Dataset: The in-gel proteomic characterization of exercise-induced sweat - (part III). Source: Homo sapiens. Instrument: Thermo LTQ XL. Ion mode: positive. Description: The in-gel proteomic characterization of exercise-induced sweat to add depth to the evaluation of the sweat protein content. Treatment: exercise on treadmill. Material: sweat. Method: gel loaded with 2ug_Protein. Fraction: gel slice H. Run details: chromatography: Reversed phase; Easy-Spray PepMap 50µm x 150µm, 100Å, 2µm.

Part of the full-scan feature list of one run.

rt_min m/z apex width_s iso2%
10.45 744.192 6.2e2 66 -
10.45 369.372 5.5e2 138 -
10.45 721.808 4.9e2 74 -
10.58 543.942 1.8e3 249 -
10.58 513.810 1.4e3 172 -
10.58 833.853 8.9e2 201 -
10.58 492.880 7.8e2 234 -
10.58 631.912 7.7e2 194 -
10.58 426.950 7.4e2 82 -
10.58 448.099 6.9e2 107 -
10.58 403.876 4.9e2 97 -
10.72 460.947 1.3e3 226 -
10.72 447.879 1.1e3 203 -
10.72 619.819 1.0e3 203 -
10.72 411.887 9.9e2 218 -
10.72 362.949 8.9e2 186 -
10.72 516.886 7.4e2 58 -
10.72 585.979 6.0e2 130 -
10.86 438.965 2.2e3 234 -
10.86 429.950 1.7e3 257 -
10.86 738.768 1.7e3 131 -
10.86 455.992 1.3e3 218 -
10.86 551.857 9.7e2 90 -
10.86 560.968 7.2e2 49 -
10.86 636.867 7.1e2 210 -
10.86 975.787 5.3e2 122 -
11.00 434.905 8.1e3 265 -
11.00 476.942 2.7e3 226 -
11.00 460.869 2.6e3 287 -
11.00 454.960 2.2e3 242 -
11.00 635.838 1.1e3 203 -
11.00 507.099 7.8e2 49 -
11.00 596.921 7.2e2 49 -
11.00 647.906 6.8e2 162 -
11.00 581.117 5.8e2 107 -
11.13 411.945 4.4e3 272 -
11.13 548.897 2.5e3 242 -
11.13 481.897 2.5e3 249 -
11.13 530.835 1.8e3 217 -
11.13 741.844 1.1e3 99 -
11.13 1037.269 9.1e2 241 -
11.13 413.362 7.8e2 201 -
11.27 457.871 5.8e3 317 -
11.27 399.873 3.2e3 310 -
11.27 612.839 1.4e3 176 -
11.27 525.937 1.3e3 242 -
11.27 368.889 1.3e3 234 -
11.27 652.862 1.1e3 210 -
11.27 594.806 8.9e2 74 -
11.27 654.138 8.1e2 123 -
11.27 433.850 7.0e2 82 -
11.27 492.907 5.6e2 160 -
11.41 448.876 1.1e4 280 -
11.41 469.864 4.2e3 302 -
11.41 581.889 1.8e3 123 -
11.54 464.871 6.7e3 256 -
11.54 459.915 3.0e3 249 -
11.54 874.742 9.1e2 41 -
11.67 596.845 4.2e3 177 -
11.67 430.871 4.2e3 86 -
11.67 465.902 2.3e3 272 -
11.67 613.870 1.3e3 40 -
11.80 584.850 6.1e3 323 -
11.80 714.807 5.4e3 88 -
11.80 446.866 4.5e3 80 -
11.80 373.883 2.8e3 217 -
11.80 406.935 2.6e3 69 -
11.80 568.882 2.2e3 80 -
11.93 611.852 8.4e3 241 -
11.93 856.805 5.4e3 61 -
11.93 442.925 4.6e3 39 -
11.93 491.923 4.0e3 39 -
11.93 562.895 3.7e3 30 -
11.93 730.802 3.6e3 100 -
11.93 362.940 3.4e3 68 -
11.93 459.896 3.0e3 63 -
12.05 457.894 1.4e4 308 -
12.05 440.910 3.5e3 53 -
12.05 602.877 2.9e3 46 -
12.05 385.912 2.3e3 77 -
12.18 440.868 3.1e4 337 10
12.18 442.906 3.0e4 217 -
12.18 436.966 2.1e4 338 -
12.18 462.892 2.1e4 97 -
12.18 408.918 2.0e4 231 -
12.18 578.881 2.0e4 157 -
12.18 594.923 1.5e4 179 -
12.18 470.872 9.7e3 480 -
12.18 845.789 6.1e3 30 -
12.18 480.901 6.0e3 83 -
12.18 658.840 6.0e3 164 -
12.18 538.875 5.4e3 45 -
12.18 850.786 3.7e3 76 -
12.18 547.842 3.3e3 62 -
12.31 571.877 2.0e4 142 -
12.31 796.848 2.0e4 142 -
12.31 697.848 1.9e4 112 -
12.31 436.889 1.7e4 181 -
12.31 586.873 1.6e4 142 -
12.31 564.891 1.5e4 105 -
12.31 488.870 9.4e3 164 -
12.31 702.822 6.6e3 68 -
12.31 602.842 6.6e3 127 -
12.31 616.834 5.6e3 60 -
12.31 593.846 5.2e3 121 -
12.31 986.760 3.1e3 60 -
12.43 464.888 2.3e4 127 -
12.43 556.886 2.2e4 187 -
12.43 680.866 2.0e4 142 -
12.43 587.850 1.8e4 261 -
12.43 581.918 1.6e4 97 -
12.43 718.833 1.6e4 149 -
12.43 550.959 1.3e4 337 -
12.43 460.917 1.3e4 328 -
12.43 676.845 1.2e4 149 -
12.43 444.887 1.1e4 112 -
12.43 540.870 1.0e4 149 -
12.43 860.783 9.9e3 187 -
12.43 468.909 9.7e3 112 -
12.43 838.798 9.5e3 149 -
12.43 883.801 8.8e3 194 -
12.43 730.897 7.5e3 194 -
12.43 794.814 7.4e3 149 -
12.43 750.816 7.0e3 142 -
12.43 830.821 6.9e3 171 -
12.43 964.901 6.8e3 215 -
12.43 927.868 6.8e3 179 -
12.43 1113.782 5.6e3 68 -
12.43 959.943 4.8e3 112 -
12.43 841.830 4.4e3 98 -
12.55 577.897 2.1e4 142 -
12.55 674.849 1.7e4 164 -
12.55 890.778 1.5e4 134 -
12.55 716.835 1.4e4 142 -
12.55 828.833 1.3e4 127 -
12.55 428.917 1.3e4 127 -
12.55 844.812 1.3e4 104 -
12.55 1080.746 1.2e4 104 -
12.55 989.754 1.2e4 142 -
12.55 412.908 1.1e4 127 -
12.55 720.829 9.8e3 180 -
12.55 985.822 9.8e3 127 -
12.55 614.840 9.1e3 135 -
12.55 944.773 9.1e3 119 -
12.55 868.780 8.6e3 142 -
12.55 714.855 8.3e3 89 -
12.55 1102.774 8.2e3 75 -
12.55 1004.757 8.0e3 134 -
12.55 952.816 7.9e3 164 -
12.55 421.001 7.4e3 135 -
12.55 589.851 7.2e3 112 -
12.55 969.854 7.0e3 149 -
12.55 775.804 6.9e3 193 -
12.55 555.837 6.7e3 194 -
12.55 820.785 6.7e3 97 -
12.55 582.888 6.1e3 45 -
12.55 828.926 5.5e3 313 -
12.55 446.916 5.3e3 68 -
12.55 839.840 4.7e3 74 -
12.55 724.882 4.4e3 105 -
12.55 422.906 4.3e3 68 -
12.55 998.745 4.1e3 45 -
12.55 977.752 4.0e3 60 -
12.68 712.817 3.3e4 164 -
12.68 1098.751 3.3e4 119 -
12.68 842.775 2.2e4 142 -
12.68 748.786 2.2e4 127 -
12.68 446.886 2.0e4 194 -
12.68 1234.726 1.9e4 104 -
12.68 713.871 1.8e4 149 -
12.68 717.804 1.7e4 194 -
12.68 975.833 1.4e4 97 -
12.68 692.859 1.2e4 157 -
12.68 723.822 1.2e4 119 -
12.68 494.847 1.2e4 290 -
12.68 691.876 1.1e4 75 -
12.68 576.885 1.0e4 120 -
12.68 957.825 1.0e4 45 -
12.68 956.760 1.0e4 134 -
12.68 1108.707 9.5e3 119 -
12.68 871.791 9.3e3 45 -
12.68 722.848 9.0e3 187 -
12.68 764.757 8.5e3 104 -
12.68 1082.774 8.5e3 119 -
12.68 1216.723 7.2e3 38 -
12.68 911.777 7.1e3 82 -
12.68 932.821 7.0e3 112 -
12.68 800.825 6.9e3 134 -
12.68 574.842 6.8e3 67 -
12.68 542.864 6.6e3 201 -
12.68 881.760 6.5e3 193 -
12.68 709.836 6.0e3 126 -
12.68 1000.773 5.9e3 45 -
12.68 844.889 5.8e3 127 -
12.68 849.792 5.7e3 67 -
12.68 1244.677 5.6e3 67 -
12.68 675.904 5.5e3 83 -
12.68 664.854 5.4e3 134 -
12.68 1506.682 5.0e3 38 -
12.68 1036.709 4.9e3 112 -
